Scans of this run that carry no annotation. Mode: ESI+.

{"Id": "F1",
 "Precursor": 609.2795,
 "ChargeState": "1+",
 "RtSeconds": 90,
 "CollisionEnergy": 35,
 "msms": [[195.0930, 16.5], [196.2177, 7.1], [236.1711, 6.7], [365.3580, 9.2], [366.2678, 13.3], [368.2225, 9.4], [369.2289, 10.7], [397.2473, 63.6], [398.2552, 100.0], [436.2389, 9.4], [437.1745, 15.0], [448.3295, 73.7], [449.3003, 94.9], [578.3056, 38.5]]}

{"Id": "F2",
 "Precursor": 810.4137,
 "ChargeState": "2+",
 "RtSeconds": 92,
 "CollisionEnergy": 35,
 "msms": [[666.0494, 10.5], [679.8652, 24.7], [680.5352, 23.8], [722.4057, 6.0], [723.1097, 8.1], [736.5809, 100.0], [737.5690, 18.2], [788.0455, 13.5], [793.2676, 6.5], [801.7855, 22.1], [1065.4082, 7.4], [1164.4708, 16.3], [1165.4675, 11.0], [1221.5212, 7.1]]}

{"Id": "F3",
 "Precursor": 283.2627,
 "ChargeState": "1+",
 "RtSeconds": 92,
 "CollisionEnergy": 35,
 "msms": [[95.0424, 23.6], [109.1315, 16.5], [121.0642, 12.7], [123.1260, 10.3], [135.0885, 27.5], [137.1449, 6.5], [149.1785, 20.8], [151.1421, 7.4], [163.1758, 11.0], [169.1441, 7.2], [177.1845, 8.2], [191.1913, 7.1], [247.1984, 56.6], [265.1902, 100.0]]}

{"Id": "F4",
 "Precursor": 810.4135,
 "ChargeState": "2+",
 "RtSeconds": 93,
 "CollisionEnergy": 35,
 "msms": [[666.0711, 14.4], [680.0638, 52.1], [681.0212, 10.6], [722.6376, 11.8], [736.6148, 100.0], [737.4847, 18.8], [787.9580, 10.1], [788.5714, 6.4], [793.1346, 6.0], [801.7819, 14.5], [1065.3986, 8.8], [1164.4490, 20.4], [1165.5477, 12.5], [1221.5057, 9.7]]}

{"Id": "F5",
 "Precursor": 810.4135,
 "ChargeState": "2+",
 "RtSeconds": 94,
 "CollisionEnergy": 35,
 "msms": [[666.5595, 11.2], [679.8641, 51.4], [680.6006, 43.8], [722.6033, 16.7], [736.3736, 100.0], [737.0672, 87.4], [738.0986, 10.7], [788.1517, 23.7], [801.8243, 41.2], [802.4971, 11.7], [1065.4216, 12.2], [1164.5410, 30.9], [1165.5159, 17.7], [1221.6301, 14.9]]}

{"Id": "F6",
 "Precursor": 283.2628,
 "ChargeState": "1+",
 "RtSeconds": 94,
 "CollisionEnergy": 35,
 "msms": [[95.0653, 24.9], [97.0340, 8.9], [109.0914, 18.1], [121.0601, 11.9], [123.0917, 8.4], [135.1176, 25.6], [149.1976, 17.7], [151.0869, 10.0], [163.2125, 10.6], [165.1840, 7.7], [177.2206, 7.9], [247.2252, 57.6], [265.1815, 100.0], [266.9981, 6.1]]}

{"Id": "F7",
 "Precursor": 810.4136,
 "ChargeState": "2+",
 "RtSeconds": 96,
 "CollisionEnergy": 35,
 "msms": [[666.0944, 12.3], [679.8113, 23.2], [680.5316, 32.4], [722.6092, 10.5], [736.5658, 100.0], [737.6056, 25.0], [788.1033, 15.9], [801.5318, 9.4], [802.1417, 23.2], [1065.4077, 6.2], [1164.4659, 17.8], [1165.5231, 10.8], [1221.4446, 7.1], [1222.5137, 6.3]]}

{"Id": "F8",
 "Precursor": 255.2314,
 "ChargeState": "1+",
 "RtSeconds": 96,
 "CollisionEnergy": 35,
 "msms": [[81.1001, 15.3], [95.0601, 16.3], [97.0816, 8.1], [109.1006, 13.6], [121.0370, 16.9], [127.0570, 5.0], [135.0664, 22.6], [137.1484, 9.6], [141.0625, 8.7], [149.1709, 17.9], [163.1228, 10.3], [177.1865, 5.3], [219.2594, 51.0], [237.1726, 100.0]]}

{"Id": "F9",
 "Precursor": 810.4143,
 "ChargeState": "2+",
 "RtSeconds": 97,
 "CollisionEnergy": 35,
 "msms": [[666.0468, 9.0], [680.0605, 51.1], [681.0711, 9.6], [722.6257, 12.7], [736.5947, 100.0], [737.5773, 15.8], [788.2132, 17.4], [801.8911, 13.4], [1065.4598, 6.8], [1066.5195, 5.1], [1164.5508, 17.9], [1165.5438, 10.9], [1221.4993, 7.6], [1222.5146, 6.4]]}

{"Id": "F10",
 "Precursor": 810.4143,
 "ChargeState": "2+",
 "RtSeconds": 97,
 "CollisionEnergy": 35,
 "msms": [[666.1240, 10.9], [680.1053, 49.1], [681.1130, 8.6], [722.3629, 7.1], [723.1252, 8.2], [736.6015, 100.0], [737.5606, 19.8], [787.7845, 8.0], [788.6361, 10.5], [801.9512, 32.2], [1065.4315, 7.8], [1164.4615, 17.0], [1165.5500, 13.2], [1221.4717, 7.7]]}

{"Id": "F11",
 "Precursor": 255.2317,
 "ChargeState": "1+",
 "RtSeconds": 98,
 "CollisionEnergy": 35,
 "msms": [[81.1089, 14.6], [83.0645, 5.2], [95.0502, 16.6], [97.1157, 8.6], [111.1151, 4.8], [121.0825, 19.3], [123.1574, 19.5], [127.1441, 5.1], [135.1652, 24.2], [141.0870, 10.0], [149.1611, 16.1], [163.0860, 11.7], [219.2526, 49.4], [237.1210, 100.0]]}

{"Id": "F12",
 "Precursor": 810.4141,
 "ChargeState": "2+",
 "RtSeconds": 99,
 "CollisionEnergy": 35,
 "msms": [[665.8665, 15.3], [666.5781, 17.4], [680.0974, 89.6], [681.0847, 17.8], [722.6365, 23.1], [736.4009, 100.0], [737.0367, 93.7], [787.8142, 14.0], [788.4462, 13.6], [801.7773, 23.4], [1065.4811, 13.5], [1164.4480, 31.7], [1165.4802, 17.1], [1221.5436, 13.1]]}

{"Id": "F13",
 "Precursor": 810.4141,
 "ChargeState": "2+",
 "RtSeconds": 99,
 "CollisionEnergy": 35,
 "msms": [[665.9176, 13.7], [680.0900, 72.4], [681.0589, 17.9], [722.7038, 19.6], [736.3355, 88.6], [737.0879, 100.0], [787.8460, 14.9], [788.5676, 17.2], [801.7903, 38.4], [802.6117, 9.6], [1065.5271, 11.8], [1164.4941, 31.5], [1165.4613, 17.1], [1221.4828, 11.0]]}

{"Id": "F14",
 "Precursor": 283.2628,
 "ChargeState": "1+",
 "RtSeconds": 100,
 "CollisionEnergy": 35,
 "msms": [[97.1326, 8.0], [107.0370, 6.3], [109.0901, 18.2], [121.0770, 13.0], [123.1039, 9.9], [135.1449, 24.5], [137.1682, 5.8], [151.0460, 8.9], [165.1405, 7.4], [177.0945, 6.9], [191.1907, 6.8], [247.2430, 53.7], [265.1960, 100.0], [267.0992, 6.1]]}

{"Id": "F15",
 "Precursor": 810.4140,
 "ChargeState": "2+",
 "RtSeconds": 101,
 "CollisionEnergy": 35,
 "msms": [[666.5337, 14.3], [679.7845, 47.6], [680.6130, 54.1], [722.6629, 21.8], [736.4162, 100.0], [737.1127, 92.5], [787.8742, 12.5], [788.5154, 17.7], [793.1320, 12.7], [801.9819, 23.2], [1065.4465, 13.0], [1164.4711, 28.0], [1165.5109, 18.2], [1221.4836, 13.7]]}

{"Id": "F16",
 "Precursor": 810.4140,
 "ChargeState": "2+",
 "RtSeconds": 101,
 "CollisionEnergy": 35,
 "msms": [[666.0739, 13.2], [680.0884, 48.8], [681.0242, 10.3], [722.3560, 7.4], [723.1230, 9.3], [736.5486, 100.0], [737.5416, 23.6], [788.0922, 16.8], [801.4932, 7.2], [802.1234, 28.2], [1065.4990, 7.9], [1164.5073, 21.2], [1165.5323, 12.5], [1221.4857, 9.4]]}

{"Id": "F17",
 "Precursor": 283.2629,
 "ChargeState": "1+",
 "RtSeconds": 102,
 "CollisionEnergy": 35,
 "msms": [[97.0702, 8.9], [109.1182, 16.8], [121.0584, 12.1], [123.1082, 8.0], [135.1764, 24.3], [137.0754, 6.1], [149.1182, 17.6], [151.0929, 8.6], [163.2086, 11.4], [165.1908, 7.2], [177.2043, 6.2], [247.2536, 56.6], [265.1906, 100.0], [267.0862, 7.4]]}

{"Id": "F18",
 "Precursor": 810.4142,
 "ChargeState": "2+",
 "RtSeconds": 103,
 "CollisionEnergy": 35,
 "msms": [[665.8211, 12.6], [666.6096, 11.2], [680.0912, 80.7], [681.1194, 13.9], [722.6068, 17.3], [736.3283, 96.0], [737.1254, 100.0], [788.0686, 25.5], [793.1146, 10.8], [801.8547, 24.4], [1065.4694, 10.4], [1164.4052, 28.0], [1165.4814, 16.6], [1221.5376, 12.7]]}

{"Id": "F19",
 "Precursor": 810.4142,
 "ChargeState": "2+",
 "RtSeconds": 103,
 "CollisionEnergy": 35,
 "msms": [[665.8422, 7.0], [666.5395, 5.9], [679.7839, 23.7], [680.3841, 17.0], [681.0314, 10.7], [722.6082, 11.2], [736.6029, 100.0], [737.5030, 12.5], [788.1384, 14.8], [801.9035, 29.6], [1065.4294, 8.0], [1164.4564, 18.1], [1165.5337, 8.6], [1221.5107, 6.5]]}

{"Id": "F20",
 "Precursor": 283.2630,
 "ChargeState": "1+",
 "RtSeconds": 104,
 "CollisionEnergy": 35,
 "msms": [[95.0907, 21.4], [97.1238, 6.7], [107.0670, 5.2], [109.0312, 16.3], [121.0779, 10.6], [123.1172, 8.8], [135.1335, 23.8], [137.1264, 5.5], [149.1045, 18.9], [163.0945, 9.3], [165.0800, 6.2], [191.2154, 6.4], [265.2170, 100.0], [267.0416, 7.0]]}

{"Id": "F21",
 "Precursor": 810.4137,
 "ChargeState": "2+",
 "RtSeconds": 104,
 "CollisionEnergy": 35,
 "msms": [[665.8535, 14.0], [666.5564, 9.7], [680.0837, 84.9], [681.1039, 13.8], [722.4415, 10.6], [723.0743, 13.0], [736.3535, 100.0], [737.1188, 96.5], [788.0785, 28.7], [801.8190, 21.7], [1065.4630, 14.5], [1164.4794, 33.1], [1165.5012, 21.8], [1221.6057, 10.6]]}

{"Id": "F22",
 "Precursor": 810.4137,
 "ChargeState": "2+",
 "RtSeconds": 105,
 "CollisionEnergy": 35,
 "msms": [[665.8662, 7.2], [666.6558, 7.4], [679.8309, 26.0], [680.5127, 30.7], [722.5877, 12.9], [736.6289, 100.0], [737.6639, 19.0], [788.1415, 16.2], [793.6664, 6.9], [801.8337, 24.2], [1065.4460, 7.8], [1164.4573, 18.3], [1165.5575, 10.5], [1221.5878, 6.8]]}

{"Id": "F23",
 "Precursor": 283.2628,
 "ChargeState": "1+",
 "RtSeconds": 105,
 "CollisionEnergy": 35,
 "msms": [[97.1157, 6.2], [109.1264, 16.7], [121.0762, 12.1], [123.1177, 8.4], [135.1033, 24.0], [149.1164, 18.5], [163.1793, 10.9], [165.1737, 6.9], [169.0705, 6.3], [177.1192, 6.3], [191.2186, 6.0], [247.2123, 54.2], [265.1983, 100.0], [266.9605, 5.6]]}

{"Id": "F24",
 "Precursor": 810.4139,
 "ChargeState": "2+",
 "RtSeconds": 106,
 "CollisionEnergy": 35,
 "msms": [[666.1038, 12.2], [680.0987, 48.4], [681.0760, 8.5], [722.5745, 10.6], [736.6205, 100.0], [737.5912, 19.5], [788.1465, 14.3], [793.4211, 7.9], [801.9126, 14.4], [1065.3943, 7.5], [1164.4883, 18.5], [1165.5149, 9.8], [1221.5310, 6.5], [1222.4990, 5.6]]}

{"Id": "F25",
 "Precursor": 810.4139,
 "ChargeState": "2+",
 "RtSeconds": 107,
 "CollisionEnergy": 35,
 "msms": [[665.9092, 8.0], [666.5580, 7.3], [680.0738, 52.1], [680.8712, 7.1], [722.3257, 7.0], [736.5825, 100.0], [737.5085, 23.2], [787.8177, 7.8], [788.4564, 12.1], [802.0597, 32.7], [1065.4482, 7.5], [1164.4504, 19.1], [1165.4904, 12.2], [1221.5249, 8.5]]}

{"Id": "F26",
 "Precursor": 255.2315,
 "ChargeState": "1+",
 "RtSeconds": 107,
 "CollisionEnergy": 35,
 "msms": [[93.0139, 4.7], [97.0672, 9.0], [107.1364, 5.1], [109.0926, 13.9], [121.1517, 19.2], [123.1288, 18.5], [127.0297, 5.0], [137.1742, 11.0], [141.1105, 7.4], [149.1885, 18.7], [163.1642, 11.5], [177.1832, 4.5], [219.1774, 48.4], [237.1604, 100.0]]}

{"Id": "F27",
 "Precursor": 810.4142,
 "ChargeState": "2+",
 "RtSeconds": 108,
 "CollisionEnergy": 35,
 "msms": [[665.7556, 11.1], [666.6248, 14.8], [680.0787, 77.5], [681.0261, 19.4], [722.6137, 22.8], [736.3883, 100.0], [737.2468, 90.7], [787.8870, 15.6], [788.5309, 11.5], [801.7769, 22.8], [1065.4696, 12.3], [1164.4346, 31.2], [1165.5420, 16.3], [1221.4819, 12.3]]}

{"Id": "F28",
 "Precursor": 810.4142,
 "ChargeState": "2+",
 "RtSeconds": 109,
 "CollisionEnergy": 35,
 "msms": [[666.1047, 12.7], [679.9075, 29.2], [680.5438, 26.8], [722.6942, 10.9], [736.5972, 100.0], [737.5222, 24.3], [787.9118, 9.4], [788.5732, 10.3], [793.6505, 7.0], [802.0555, 28.0], [1065.4609, 8.1], [1164.4211, 17.0], [1165.5253, 12.2], [1221.5103, 8.7]]}

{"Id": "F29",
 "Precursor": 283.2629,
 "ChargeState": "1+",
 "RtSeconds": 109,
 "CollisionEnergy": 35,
 "msms": [[97.0985, 6.0], [109.1317, 17.7], [121.0718, 13.3], [123.1406, 8.4], [135.0959, 26.1], [149.1967, 16.2], [151.1404, 6.5], [163.1890, 9.3], [165.1777, 7.2], [177.2169, 6.8], [191.1981, 6.2], [247.2190, 56.4], [265.2207, 100.0], [267.1021, 5.9]]}

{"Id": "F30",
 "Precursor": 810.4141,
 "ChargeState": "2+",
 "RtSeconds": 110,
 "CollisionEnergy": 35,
 "msms": [[665.8062, 5.9], [666.6191, 8.0], [679.7977, 24.7], [680.5208, 25.6], [723.0385, 7.2], [736.6123, 100.0], [737.5986, 14.2], [788.0488, 15.5], [801.7899, 12.0], [1065.4442, 7.9], [1164.4338, 18.2], [1165.5558, 10.9], [1221.4697, 5.5], [1222.4924, 6.0]]}

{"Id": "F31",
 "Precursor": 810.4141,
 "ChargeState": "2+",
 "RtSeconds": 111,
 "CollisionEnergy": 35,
 "msms": [[666.0363, 13.0], [679.9090, 32.0], [680.5485, 26.4], [722.6490, 9.4], [736.5728, 100.0], [737.5338, 23.4], [788.0841, 17.2], [793.6739, 5.5], [801.8091, 26.3], [802.6458, 5.9], [1065.4475, 8.1], [1164.4119, 17.8], [1165.5378, 13.6], [1221.5212, 7.0]]}

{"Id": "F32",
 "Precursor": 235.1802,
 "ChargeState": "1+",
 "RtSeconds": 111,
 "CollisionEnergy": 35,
 "msms": [[86.0224, 100.0], [151.1111, 3.4], [166.0732, 23.4], [167.1293, 1.9], [194.9884, 1.2], [219.1030, 1.1], [221.0978, 1.7]]}

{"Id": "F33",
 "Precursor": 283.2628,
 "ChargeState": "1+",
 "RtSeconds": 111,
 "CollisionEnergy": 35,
 "msms": [[97.0829, 7.4], [121.1397, 13.0], [123.1034, 10.1], [135.1210, 24.1], [149.1020, 17.3], [151.0530, 6.8], [163.1291, 10.7], [165.1571, 5.5], [169.0785, 6.3], [177.1142, 8.2], [191.1812, 5.7], [247.2138, 59.8], [265.2499, 100.0], [267.0956, 6.4]]}

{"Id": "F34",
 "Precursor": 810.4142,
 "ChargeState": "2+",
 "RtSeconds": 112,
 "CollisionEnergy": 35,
 "msms": [[665.8265, 7.6], [666.6216, 7.5], [680.0259, 52.5], [681.0671, 10.0], [722.6856, 10.5], [736.5872, 100.0], [737.5195, 22.7], [788.0551, 15.2], [801.9080, 33.1], [994.3786, 5.7], [1065.4834, 8.1], [1164.4442, 18.1], [1165.5320, 12.8], [1221.5486, 8.1]]}

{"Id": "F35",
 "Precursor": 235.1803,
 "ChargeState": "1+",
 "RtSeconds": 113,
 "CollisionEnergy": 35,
 "msms": [[86.0155, 100.0], [150.9921, 3.7], [166.0842, 23.0], [167.1962, 1.9], [179.1147, 1.1], [194.8560, 1.4], [219.2195, 1.2], [221.0707, 2.0]]}

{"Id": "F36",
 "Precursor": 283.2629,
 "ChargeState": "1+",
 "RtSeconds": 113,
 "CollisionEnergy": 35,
 "msms": [[97.1216, 8.0], [107.1087, 6.7], [109.1325, 19.2], [121.1489, 13.1], [123.1667, 9.0], [135.1444, 25.9], [137.1093, 6.5], [151.1878, 7.7], [163.1339, 11.3], [165.0979, 7.9], [169.1343, 5.9], [177.1970, 7.4], [247.2896, 56.2], [265.2154, 100.0]]}

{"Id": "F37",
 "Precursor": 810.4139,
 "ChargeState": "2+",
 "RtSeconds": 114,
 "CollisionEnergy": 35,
 "msms": [[665.8500, 11.8], [666.6201, 13.3], [680.0398, 85.6], [680.9050, 11.4], [723.0676, 14.2], [736.3358, 100.0], [737.0689, 89.8], [788.1099, 25.4], [793.5814, 14.0], [802.0530, 19.3], [1065.4351, 13.8], [1164.4509, 31.6], [1165.5393, 15.3], [1221.5187, 12.4]]}

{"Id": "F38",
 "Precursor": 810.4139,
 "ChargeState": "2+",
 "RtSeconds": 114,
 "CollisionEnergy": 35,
 "msms": [[666.1053, 11.8], [680.1179, 46.7], [681.1229, 7.8], [722.6703, 11.2], [736.5904, 100.0], [737.6622, 20.2], [788.0428, 14.4], [793.7099, 5.4], [801.9459, 31.2], [1065.4231, 7.3], [1066.4426, 5.4], [1164.4594, 18.2], [1165.5189, 12.0], [1221.5010, 7.3]]}

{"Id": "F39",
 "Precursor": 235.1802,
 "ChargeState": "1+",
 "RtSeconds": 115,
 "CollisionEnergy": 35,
 "msms": [[86.0508, 100.0], [151.1341, 2.4], [166.0890, 23.5], [167.1656, 2.0], [179.1287, 1.2], [195.1235, 1.1], [219.1140, 1.9], [221.0194, 1.2]]}

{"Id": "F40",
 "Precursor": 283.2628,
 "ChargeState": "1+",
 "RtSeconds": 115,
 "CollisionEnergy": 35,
 "msms": [[93.0327, 5.2], [95.1084, 22.4], [97.0263, 8.3], [111.0647, 5.4], [123.1150, 6.9], [135.1508, 24.3], [137.1068, 6.3], [149.0839, 19.9], [163.1965, 11.3], [165.2052, 8.0], [169.1756, 5.5], [177.1949, 7.4], [247.2326, 52.7], [265.1682, 100.0]]}

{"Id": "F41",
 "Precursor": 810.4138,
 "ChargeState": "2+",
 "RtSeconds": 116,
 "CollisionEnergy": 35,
 "msms": [[666.0607, 19.1], [679.8290, 42.5], [680.4818, 40.2], [722.5995, 14.3], [727.6027, 7.6], [736.2878, 79.3], [737.1074, 100.0], [787.8459, 16.2], [788.5613, 13.0], [801.7520, 19.2], [1065.4338, 11.5], [1164.4874, 23.4], [1165.5222, 16.1], [1221.5217, 10.4]]}

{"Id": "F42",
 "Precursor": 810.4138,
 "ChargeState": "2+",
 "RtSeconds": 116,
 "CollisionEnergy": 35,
 "msms": [[665.8618, 8.8], [666.6668, 10.3], [680.1036, 81.3], [681.1191, 16.8], [722.6130, 18.9], [736.4249, 100.0], [737.1202, 99.9], [788.1957, 29.6], [802.0582, 43.1], [1065.3347, 12.0], [1066.4426, 9.1], [1164.5500, 28.5], [1165.4775, 18.3], [1221.5046, 11.9]]}

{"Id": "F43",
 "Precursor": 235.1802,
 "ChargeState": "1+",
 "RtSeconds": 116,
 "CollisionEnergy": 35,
 "msms": [[86.0510, 100.0], [87.1042, 5.5], [151.0446, 3.2], [166.0703, 21.3], [167.0596, 1.8], [194.7702, 2.0], [219.0745, 1.0], [221.1131, 1.9]]}

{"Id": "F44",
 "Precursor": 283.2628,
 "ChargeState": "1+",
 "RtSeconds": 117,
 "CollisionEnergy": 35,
 "msms": [[95.0621, 25.0], [97.1182, 6.7], [109.1456, 18.5], [111.1514, 5.1], [121.1317, 12.4], [123.1074, 7.9], [137.1729, 6.4], [149.0930, 19.3], [163.1240, 12.8], [165.2094, 8.3], [177.1773, 8.3], [247.2316, 58.1], [265.1603, 100.0], [266.9560, 6.7]]}

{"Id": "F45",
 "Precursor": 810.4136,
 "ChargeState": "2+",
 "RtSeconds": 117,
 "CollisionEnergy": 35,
 "msms": [[665.8943, 7.5], [666.5180, 7.1], [679.7811, 28.7], [680.5161, 30.8], [722.3781, 9.0], [736.5738, 100.0], [737.5184, 21.0], [787.8239, 9.2], [788.5485, 10.2], [801.7758, 11.6], [1065.4587, 8.3], [1164.4254, 18.2], [1165.5626, 9.9], [1221.4587, 6.6]]}

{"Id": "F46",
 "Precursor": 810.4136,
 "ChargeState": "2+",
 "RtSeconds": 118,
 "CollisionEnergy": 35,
 "msms": [[666.0283, 12.8], [680.0978, 44.5], [681.0764, 9.7], [722.6502, 12.4], [736.6296, 100.0], [737.5873, 18.0], [788.1089, 13.5], [793.5366, 5.8], [802.0432, 26.7], [1065.4910, 7.7], [1164.4343, 18.2], [1165.5228, 11.7], [1221.4822, 9.1], [1222.5310, 6.1]]}

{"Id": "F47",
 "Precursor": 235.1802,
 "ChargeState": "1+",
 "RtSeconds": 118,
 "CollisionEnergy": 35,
 "msms": [[86.0691, 100.0], [87.0635, 5.5], [151.0561, 3.7], [166.0755, 19.6], [167.1171, 2.1], [179.0405, 1.0], [194.9975, 1.1], [219.1113, 1.5], [221.0813, 1.4]]}

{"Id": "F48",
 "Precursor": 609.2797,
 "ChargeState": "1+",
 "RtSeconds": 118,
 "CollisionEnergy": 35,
 "msms": [[195.1094, 21.4], [236.1653, 11.0], [365.2438, 11.7], [366.2150, 13.5], [368.2820, 10.5], [369.2686, 11.1], [397.2337, 85.5], [398.2538, 93.6], [436.2531, 12.6], [437.1946, 12.8], [448.1893, 100.0], [449.2493, 100.0], [577.3030, 11.7], [578.3506, 35.1]]}

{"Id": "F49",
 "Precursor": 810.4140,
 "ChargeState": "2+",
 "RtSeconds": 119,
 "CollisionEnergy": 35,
 "msms": [[666.4800, 7.6], [679.7977, 25.1], [680.5358, 27.8], [722.6110, 12.9], [736.5891, 100.0], [737.5385, 20.6], [787.8827, 10.4], [788.5341, 8.6], [801.9977, 17.1], [1065.3861, 8.0], [1066.4563, 5.3], [1164.4167, 19.8], [1165.4717, 11.2], [1221.4854, 7.8]]}

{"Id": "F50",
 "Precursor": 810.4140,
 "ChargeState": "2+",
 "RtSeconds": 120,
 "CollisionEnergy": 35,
 "msms": [[665.8932, 6.5], [666.5079, 6.5], [680.0862, 49.8], [681.0906, 12.4], [722.6617, 11.5], [736.6161, 100.0], [737.6183, 20.8], [788.0283, 14.3], [801.8151, 24.0], [802.5656, 7.3], [1065.4825, 7.6], [1164.4392, 18.5], [1165.4751, 11.2], [1221.5298, 8.1]]}

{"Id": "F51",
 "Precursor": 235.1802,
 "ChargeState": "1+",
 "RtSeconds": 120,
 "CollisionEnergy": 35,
 "msms": [[86.0557, 100.0], [87.0915, 6.5], [151.0350, 2.6], [166.1027, 18.6], [167.0956, 1.3], [195.1251, 1.1], [217.2320, 1.1], [219.2113, 1.6], [221.1275, 1.6]]}

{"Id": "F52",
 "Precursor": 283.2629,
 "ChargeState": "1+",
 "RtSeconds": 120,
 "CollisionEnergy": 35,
 "msms": [[93.0813, 5.8], [95.0602, 22.1], [97.0566, 6.5], [107.0559, 6.1], [109.0775, 15.9], [121.1649, 11.6], [123.1254, 10.1], [135.0978, 20.0], [149.1117, 17.8], [151.1005, 7.5], [169.0640, 5.7], [247.2527, 57.1], [265.1855, 100.0], [266.8714, 6.7]]}

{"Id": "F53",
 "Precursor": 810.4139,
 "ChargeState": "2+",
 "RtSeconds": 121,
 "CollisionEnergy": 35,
 "msms": [[665.8298, 7.2], [666.5679, 7.2], [680.0690, 54.2], [681.1363, 10.5], [723.1797, 7.9], [736.5718, 100.0], [737.6113, 17.4], [787.8449, 9.6], [788.6620, 10.1], [802.0829, 12.7], [1065.4562, 9.6], [1164.4968, 18.3], [1165.4604, 10.1], [1221.6455, 8.3]]}

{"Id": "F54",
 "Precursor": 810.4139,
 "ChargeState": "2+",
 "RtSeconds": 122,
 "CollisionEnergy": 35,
 "msms": [[666.0591, 22.5], [679.8196, 42.1], [680.5164, 50.8], [722.6830, 19.1], [736.3297, 100.0], [737.1756, 96.2], [787.8430, 15.3], [788.5990, 17.6], [801.9263, 51.4], [1065.4858, 12.5], [1164.4406, 31.3], [1165.4573, 18.4], [1221.5037, 13.5], [1222.4900, 9.9]]}

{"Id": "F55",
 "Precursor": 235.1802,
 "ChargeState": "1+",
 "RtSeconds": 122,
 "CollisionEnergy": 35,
 "msms": [[86.0393, 100.0], [87.0786, 4.8], [151.0847, 3.1], [166.0930, 19.6], [167.1831, 2.0], [179.0368, 1.3], [195.0238, 1.2], [219.1551, 1.6], [221.0340, 2.7]]}

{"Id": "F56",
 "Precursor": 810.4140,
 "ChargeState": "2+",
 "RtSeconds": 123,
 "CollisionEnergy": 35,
 "msms": [[665.8558, 8.5], [666.5361, 7.4], [680.0658, 47.0], [681.0488, 12.0], [722.6096, 13.9], [736.6072, 100.0], [737.5112, 20.0], [787.8477, 6.6], [788.5078, 12.1], [801.7843, 15.5], [1065.4436, 8.9], [1164.4517, 17.5], [1165.4331, 12.6], [1221.4866, 8.5]]}

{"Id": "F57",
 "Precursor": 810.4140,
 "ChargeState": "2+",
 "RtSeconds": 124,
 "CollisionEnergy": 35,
 "msms": [[666.1561, 20.3], [679.8892, 47.4], [680.5338, 42.9], [722.6929, 24.8], [736.3480, 95.2], [737.1417, 100.0], [787.6906, 9.2], [788.4268, 14.8], [801.8142, 47.7], [802.5788, 12.8], [1065.4015, 14.4], [1164.4600, 28.9], [1165.4609, 21.5], [1221.5396, 13.1]]}

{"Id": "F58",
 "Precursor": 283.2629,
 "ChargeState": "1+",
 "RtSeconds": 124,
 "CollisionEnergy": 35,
 "msms": [[95.0618, 21.9], [109.1471, 19.2], [121.1372, 14.2], [123.1512, 9.2], [135.0822, 25.6], [137.1088, 5.8], [149.1717, 19.4], [151.0040, 6.4], [163.2069, 12.4], [169.0562, 6.2], [177.1333, 8.3], [247.2226, 53.8], [265.1447, 100.0], [266.9940, 6.9]]}

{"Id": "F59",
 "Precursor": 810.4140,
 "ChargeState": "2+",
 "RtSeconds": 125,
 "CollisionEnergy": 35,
 "msms": [[665.8113, 10.7], [666.6225, 11.5], [680.0550, 81.8], [681.0456, 18.5], [722.6650, 19.7], [736.3834, 93.2], [737.0400, 100.0], [738.0521, 11.1], [788.0842, 31.3], [801.7932, 44.6], [1065.4426, 11.2], [1164.4636, 30.8], [1165.5499, 20.0], [1221.5325, 12.6]]}

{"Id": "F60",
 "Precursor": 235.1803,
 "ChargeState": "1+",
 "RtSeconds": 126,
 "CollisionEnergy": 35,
 "msms": [[86.0777, 100.0], [151.1247, 3.0], [166.0819, 22.8], [167.1843, 1.7], [194.9565, 1.4], [219.2053, 1.1], [221.0378, 2.5]]}

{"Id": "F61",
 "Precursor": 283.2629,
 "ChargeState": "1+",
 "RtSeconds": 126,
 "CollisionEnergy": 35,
 "msms": [[95.0737, 21.8], [107.0146, 5.7], [109.1181, 16.9], [123.1603, 7.7], [137.0670, 6.2], [149.1138, 18.0], [151.1447, 7.7], [163.1686, 10.2], [165.2058, 7.9], [169.1635, 6.0], [177.1385, 5.8], [191.1098, 6.3], [247.2135, 56.5], [265.1733, 100.0]]}

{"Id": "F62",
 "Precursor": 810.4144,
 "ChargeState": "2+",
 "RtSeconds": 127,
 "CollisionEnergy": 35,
 "msms": [[666.0934, 22.3], [680.0278, 76.4], [680.9653, 23.4], [722.4366, 18.0], [736.3904, 100.0], [737.0557, 89.5], [787.8776, 13.1], [788.5160, 17.9], [801.7338, 22.1], [1065.4417, 12.7], [1066.4897, 9.2], [1164.4382, 33.2], [1165.5332, 20.2], [1221.5654, 10.9]]}

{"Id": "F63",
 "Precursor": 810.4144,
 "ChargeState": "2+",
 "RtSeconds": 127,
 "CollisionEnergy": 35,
 "msms": [[666.1463, 19.6], [679.8220, 41.8], [680.5250, 51.2], [723.2420, 15.8], [736.3409, 100.0], [736.9611, 67.9], [737.5878, 30.3], [787.8234, 17.6], [788.4643, 10.6], [801.7969, 40.6], [802.4979, 11.4], [1065.4739, 11.7], [1164.4353, 30.4], [1165.5225, 17.3]]}

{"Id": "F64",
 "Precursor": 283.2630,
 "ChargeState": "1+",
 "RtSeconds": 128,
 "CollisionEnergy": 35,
 "msms": [[95.0578, 24.2], [107.0551, 6.3], [109.1295, 19.5], [121.1620, 12.9], [135.1094, 25.4], [151.1404, 8.5], [155.0796, 4.1], [163.1640, 11.1], [165.1383, 7.6], [169.0452, 4.6], [241.0785, 5.3], [247.2751, 57.2], [265.2196, 100.0], [266.9922, 5.9]]}

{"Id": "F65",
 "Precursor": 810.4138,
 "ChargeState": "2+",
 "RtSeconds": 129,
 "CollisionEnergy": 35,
 "msms": [[666.1304, 13.6], [679.8920, 33.0], [680.5373, 29.4], [722.5805, 11.1], [736.5884, 100.0], [737.5029, 21.7], [788.0786, 15.9], [793.4672, 5.9], [801.8876, 18.7], [1065.4305, 7.8], [1164.4944, 21.0], [1165.5057, 11.5], [1221.4409, 7.7], [1222.5195, 6.0]]}

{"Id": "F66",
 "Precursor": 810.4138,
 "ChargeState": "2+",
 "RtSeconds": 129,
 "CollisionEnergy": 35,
 "msms": [[666.1735, 13.1], [680.0465, 46.1], [681.0654, 12.9], [722.7042, 12.3], [736.6353, 100.0], [737.6149, 17.8], [788.1358, 16.6], [801.7886, 25.4], [802.6058, 6.0], [1065.4221, 7.2], [1164.5027, 20.3], [1165.5553, 10.1], [1221.5460, 7.5], [1222.5569, 5.2]]}

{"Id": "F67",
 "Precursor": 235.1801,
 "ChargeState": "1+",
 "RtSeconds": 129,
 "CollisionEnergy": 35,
 "msms": [[86.0390, 100.0], [87.0530, 5.1], [151.0543, 4.0], [166.0654, 24.3], [167.1863, 2.3], [194.9856, 1.7], [219.2369, 1.5], [221.0468, 1.4]]}

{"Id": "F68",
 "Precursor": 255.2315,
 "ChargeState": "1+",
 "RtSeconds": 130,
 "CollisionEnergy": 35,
 "msms": [[81.0866, 15.4], [95.0799, 17.6], [99.0735, 4.1], [109.0909, 17.6], [111.1095, 5.1], [121.1623, 18.5], [127.0898, 5.2], [135.1669, 27.0], [141.1092, 8.3], [149.1637, 18.4], [163.1388, 13.6], [213.0747, 4.6], [219.2145, 52.3], [237.1702, 100.0]]}

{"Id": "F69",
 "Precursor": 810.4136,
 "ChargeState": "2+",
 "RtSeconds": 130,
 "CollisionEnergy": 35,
 "msms": [[666.1392, 20.9], [680.0787, 77.1], [681.0395, 17.4], [722.5873, 18.5], [736.3762, 100.0], [737.0531, 85.3], [787.8852, 19.7], [788.5777, 11.6], [793.1323, 11.3], [802.0517, 20.0], [1065.4277, 14.0], [1164.4667, 30.5], [1165.5001, 18.2], [1221.5884, 12.7]]}

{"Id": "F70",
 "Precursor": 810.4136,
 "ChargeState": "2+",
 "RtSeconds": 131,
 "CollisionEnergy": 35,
 "msms": [[666.0595, 22.2], [680.0814, 81.8], [681.0770, 17.2], [722.3950, 11.5], [723.0973, 13.8], [736.3486, 100.0], [737.0801, 94.9], [787.8267, 11.9], [788.5840, 17.3], [802.0216, 54.7], [1065.4409, 13.1], [1164.4385, 28.6], [1165.5505, 20.6], [1221.4948, 11.0]]}

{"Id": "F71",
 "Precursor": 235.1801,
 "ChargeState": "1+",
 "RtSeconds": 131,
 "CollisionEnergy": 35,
 "msms": [[86.0688, 100.0], [151.0342, 3.0], [166.0331, 21.5], [167.1523, 1.8], [179.1868, 1.3], [219.1710, 1.1], [221.0652, 2.0]]}

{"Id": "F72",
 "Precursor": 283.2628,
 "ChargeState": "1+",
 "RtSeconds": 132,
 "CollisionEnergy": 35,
 "msms": [[93.0415, 4.8], [95.0610, 21.5], [123.1450, 9.9], [135.1272, 25.7], [151.0721, 7.1], [155.0623, 3.2], [165.0974, 8.2], [169.0809, 5.8], [177.1049, 7.6], [191.2059, 5.0], [241.0077, 3.9], [247.2765, 58.8], [265.2102, 100.0], [267.1234, 6.8]]}

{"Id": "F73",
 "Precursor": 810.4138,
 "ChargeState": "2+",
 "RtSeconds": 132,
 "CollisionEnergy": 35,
 "msms": [[666.1014, 17.8], [679.8281, 45.4], [680.5912, 40.4], [722.5793, 22.3], [736.3661, 99.2], [737.2310, 100.0], [787.8679, 12.4], [788.5739, 15.2], [793.1544, 11.1], [801.7424, 23.3], [1065.4385, 11.1], [1164.4889, 30.7], [1165.4500, 18.1], [1221.4905, 13.1]]}

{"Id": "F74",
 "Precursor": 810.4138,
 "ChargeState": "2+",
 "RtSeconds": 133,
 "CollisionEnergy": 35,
 "msms": [[666.0392, 10.5], [680.0823, 47.9], [681.1262, 9.3], [723.1503, 7.9], [736.5941, 100.0], [737.5955, 17.7], [787.8706, 7.6], [788.6298, 10.0], [801.8068, 24.6], [802.5574, 6.5], [1065.3741, 7.6], [1164.5034, 17.0], [1165.5132, 9.0], [1221.4156, 6.0]]}

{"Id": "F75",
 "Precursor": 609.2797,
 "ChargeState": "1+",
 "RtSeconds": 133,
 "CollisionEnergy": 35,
 "msms": [[195.0763, 20.8], [236.1820, 9.7], [365.2527, 12.2], [366.2162, 14.4], [368.2306, 10.6], [369.2482, 8.6], [397.2479, 82.5], [398.2465, 94.7], [436.2353, 13.1], [437.2465, 13.4], [448.2576, 100.0], [449.2389, 90.6], [577.5080, 16.6], [578.3228, 31.4]]}

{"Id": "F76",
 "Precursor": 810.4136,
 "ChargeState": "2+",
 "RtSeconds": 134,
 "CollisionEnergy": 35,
 "msms": [[666.1292, 14.5], [680.0619, 51.3], [681.0277, 13.5], [722.6040, 10.1], [736.5777, 100.0], [737.4258, 16.1], [787.9584, 10.8], [788.5746, 6.9], [801.7721, 14.9], [1065.4116, 8.2], [1164.4612, 19.6], [1165.5627, 13.2], [1221.5027, 5.8], [1222.5396, 6.1]]}

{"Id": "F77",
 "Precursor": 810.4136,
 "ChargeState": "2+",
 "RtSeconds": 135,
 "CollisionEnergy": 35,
 "msms": [[665.8528, 6.7], [666.5714, 7.2], [679.7902, 26.3], [680.5358, 32.3], [722.6067, 14.5], [736.5988, 100.0], [737.5578, 22.0], [788.0638, 16.9], [793.7849, 5.2], [801.9671, 34.6], [1065.4709, 9.6], [1164.4352, 18.5], [1165.4644, 15.0], [1221.5115, 6.8]]}

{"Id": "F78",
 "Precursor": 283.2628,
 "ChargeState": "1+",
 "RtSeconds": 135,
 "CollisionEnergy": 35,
 "msms": [[107.1184, 5.4], [109.0657, 16.8], [121.1454, 10.6], [123.1057, 7.2], [135.0335, 25.7], [137.1119, 6.2], [149.1148, 19.1], [163.1641, 10.2], [169.1639, 5.5], [177.1923, 5.6], [241.1252, 4.9], [247.2554, 60.4], [265.1952, 100.0], [267.1929, 5.0]]}

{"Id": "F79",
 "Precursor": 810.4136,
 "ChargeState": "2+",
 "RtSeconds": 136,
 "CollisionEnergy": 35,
 "msms": [[666.1385, 22.2], [679.8008, 45.0], [680.5342, 48.5], [722.6569, 21.8], [736.3890, 100.0], [737.0419, 84.7], [788.1468, 25.4], [793.6563, 10.1], [801.7203, 20.7], [1065.4512, 10.9], [1066.4910, 9.9], [1164.4421, 27.3], [1165.5396, 18.5], [1221.5265, 12.3]]}

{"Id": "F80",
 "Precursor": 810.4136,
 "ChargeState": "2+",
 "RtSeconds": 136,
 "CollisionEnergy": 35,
 "msms": [[666.0633, 23.0], [680.2250, 97.5], [722.3781, 10.8], [723.0684, 15.3], [736.3676, 93.6], [737.1355, 100.0], [787.7944, 13.4], [788.4851, 11.8], [801.8139, 40.0], [802.5407, 12.2], [1065.4137, 12.3], [1164.4843, 28.9], [1165.5013, 20.7], [1221.5303, 11.2]]}

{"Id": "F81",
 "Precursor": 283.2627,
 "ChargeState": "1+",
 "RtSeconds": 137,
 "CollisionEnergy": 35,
 "msms": [[93.1082, 4.7], [95.0775, 22.6], [97.0884, 5.4], [107.0701, 6.4], [109.1096, 20.1], [121.0942, 13.5], [123.1067, 8.7], [163.1104, 9.1], [169.1288, 5.2], [177.1399, 6.2], [241.1442, 3.9], [247.2393, 60.0], [265.1677, 100.0], [267.0585, 6.7]]}

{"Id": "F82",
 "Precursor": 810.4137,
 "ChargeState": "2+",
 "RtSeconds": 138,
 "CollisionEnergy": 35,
 "msms": [[665.8300, 7.0], [666.5589, 6.7], [679.7756, 26.6], [680.4073, 25.8], [681.0601, 9.2], [722.6653, 15.5], [736.6072, 100.0], [737.4522, 10.4], [738.0801, 6.1], [788.0767, 13.7], [801.7554, 13.2], [1065.4458, 7.3], [1164.4929, 19.5], [1165.5006, 10.3]]}

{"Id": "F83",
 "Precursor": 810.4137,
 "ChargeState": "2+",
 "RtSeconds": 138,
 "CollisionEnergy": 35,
 "msms": [[665.8672, 10.4], [666.6815, 11.1], [680.0673, 68.0], [681.1094, 13.7], [722.6589, 17.5], [736.4802, 100.0], [737.1956, 76.2], [788.1023, 22.7], [801.9507, 45.9], [1065.4485, 11.5], [1066.4357, 7.8], [1164.5012, 26.3], [1165.5020, 15.7], [1221.5051, 10.4]]}

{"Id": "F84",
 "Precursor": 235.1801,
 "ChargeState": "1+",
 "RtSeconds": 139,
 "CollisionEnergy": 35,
 "msms": [[86.0578, 100.0], [87.0660, 5.5], [151.0062, 3.3], [166.0802, 20.3], [167.1684, 1.4], [195.1251, 1.1], [219.2227, 1.6], [221.0899, 2.0]]}

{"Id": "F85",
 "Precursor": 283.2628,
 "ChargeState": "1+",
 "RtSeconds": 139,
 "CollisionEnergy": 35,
 "msms": [[95.1189, 26.4], [97.0120, 6.1], [107.1381, 6.7], [109.1458, 19.6], [121.0779, 13.1], [123.1454, 8.8], [135.1018, 26.0], [137.1584, 6.9], [149.1787, 18.3], [151.1181, 7.1], [191.1901, 6.0], [247.2844, 61.8], [265.2012, 100.0], [267.0117, 9.0]]}

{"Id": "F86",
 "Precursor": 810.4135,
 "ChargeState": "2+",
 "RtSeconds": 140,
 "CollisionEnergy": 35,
 "msms": [[666.0267, 12.8], [680.0358, 45.9], [680.9994, 12.3], [722.6513, 13.9], [736.5891, 100.0], [737.5366, 19.0], [788.0407, 15.7], [793.2605, 6.1], [801.8018, 15.1], [1065.4467, 9.2], [1164.5018, 19.7], [1165.5194, 10.6], [1221.4890, 7.8], [1222.4832, 6.1]]}

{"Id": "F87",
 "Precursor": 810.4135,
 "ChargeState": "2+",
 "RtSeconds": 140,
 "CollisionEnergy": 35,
 "msms": [[666.0720, 16.6], [680.0584, 80.0], [681.0328, 17.6], [722.9958, 16.1], [736.3895, 80.4], [737.1091, 100.0], [787.7952, 13.9], [788.4981, 15.3], [801.7845, 40.7], [802.5432, 9.5], [1065.4458, 11.3], [1164.4520, 28.4], [1165.5182, 18.2], [1221.5746, 12.9]]}

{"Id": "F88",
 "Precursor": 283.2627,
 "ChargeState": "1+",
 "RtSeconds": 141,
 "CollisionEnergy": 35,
 "msms": [[95.0828, 22.4], [97.0868, 6.6], [109.0259, 20.6], [121.0477, 11.3], [123.1643, 8.8], [135.1160, 24.6], [149.1809, 19.9], [151.1291, 6.1], [165.1995, 7.9], [177.1882, 5.8], [191.2133, 5.6], [247.2153, 57.5], [265.1640, 100.0], [267.0247, 7.8]]}

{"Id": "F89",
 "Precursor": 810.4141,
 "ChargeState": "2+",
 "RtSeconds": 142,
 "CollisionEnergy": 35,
 "msms": [[665.8370, 7.7], [679.8083, 27.0], [680.4088, 22.5], [681.0417, 10.2], [722.7350, 14.9], [736.5800, 100.0], [737.5309, 22.9], [788.0944, 19.2], [801.7740, 27.1], [802.5293, 8.0], [1065.4615, 8.3], [1164.5051, 20.0], [1165.5920, 12.1], [1221.5349, 8.4]]}

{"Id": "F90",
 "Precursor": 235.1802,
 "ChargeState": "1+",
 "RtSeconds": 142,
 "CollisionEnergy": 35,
 "msms": [[86.0509, 100.0], [87.0722, 4.7], [150.9812, 2.6], [166.1495, 16.8], [167.1138, 1.7], [219.0054, 1.1], [221.0265, 1.8]]}

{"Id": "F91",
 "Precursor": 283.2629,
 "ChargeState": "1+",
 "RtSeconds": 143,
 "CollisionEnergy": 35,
 "msms": [[95.1326, 22.9], [97.1001, 6.7], [107.1152, 7.0], [109.0677, 18.8], [111.1137, 6.5], [121.1320, 15.9], [123.0658, 8.1], [135.1719, 27.3], [149.1293, 18.6], [151.0762, 7.5], [163.1385, 10.0], [177.0878, 6.6], [247.2428, 55.4], [265.1801, 100.0]]}

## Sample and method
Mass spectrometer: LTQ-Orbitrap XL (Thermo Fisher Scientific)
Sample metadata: blank injection
Dataset: Comparison of fruit metabolites among developmental stages of Jatropha curcas
